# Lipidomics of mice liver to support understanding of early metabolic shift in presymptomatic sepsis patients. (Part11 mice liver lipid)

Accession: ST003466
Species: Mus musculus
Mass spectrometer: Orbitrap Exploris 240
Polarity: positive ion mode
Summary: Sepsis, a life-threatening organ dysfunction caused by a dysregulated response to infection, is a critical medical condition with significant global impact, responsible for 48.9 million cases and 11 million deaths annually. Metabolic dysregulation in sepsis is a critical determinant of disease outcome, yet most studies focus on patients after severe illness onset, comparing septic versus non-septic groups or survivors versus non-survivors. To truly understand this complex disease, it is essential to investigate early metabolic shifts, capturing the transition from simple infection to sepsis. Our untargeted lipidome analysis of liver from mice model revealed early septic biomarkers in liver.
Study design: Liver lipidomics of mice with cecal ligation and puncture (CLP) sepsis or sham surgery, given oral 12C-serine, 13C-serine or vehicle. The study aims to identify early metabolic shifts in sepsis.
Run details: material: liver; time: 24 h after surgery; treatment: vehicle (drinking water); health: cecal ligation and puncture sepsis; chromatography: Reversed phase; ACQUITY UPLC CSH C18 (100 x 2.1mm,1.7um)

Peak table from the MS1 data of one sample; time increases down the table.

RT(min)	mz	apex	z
9.57	863.637	3.2e5	-
9.58	597.594	5.8e5	-
9.58	925.272	2.7e5	-
9.58	872.555	2.7e5	-
9.59	804.566	4.4e5	2
9.59	797.584	2.6e5	-
9.60	1076.031	4.7e5	-
9.60	868.652	3.2e5	-
9.61	966.561	5.5e5	-
9.61	502.497	3.7e5	-
9.62	769.555	9.3e5	-
9.63	901.575	7.9e5	-
9.63	807.572	7.1e5	-
9.63	790.558	5.6e5	-
9.63	836.514	4.2e5	-
9.64	833.087	1.5e6	-
9.64	1226.351	1.1e6	-
9.64	830.579	1.0e6	-
9.64	360.363	6.9e5	-
9.64	1235.375	4.6e5	-
9.66	768.553	1.9e6	-
9.66	821.593	1.9e6	2
9.66	820.550	1.5e6	1
9.66	812.506	1.1e6	-
9.66	792.631	1.1e6	-
9.66	876.503	8.8e5	-
9.66	794.598	7.7e5	-
9.66	1261.378	6.9e5	-
9.67	865.640	1.6e6	-
9.67	425.279	8.7e5	-
9.67	864.071	6.4e5	-
9.68	792.650	1.8e6	-
9.68	770.605	1.0e6	-
9.68	202.647	8.3e5	-
9.69	202.653	1.7e6	-
9.69	651.532	9.3e5	-
9.69	202.904	8.6e5	-
9.69	202.898	5.1e5	-
9.70	1226.880	1.2e6	2
9.70	811.760	8.1e5	-
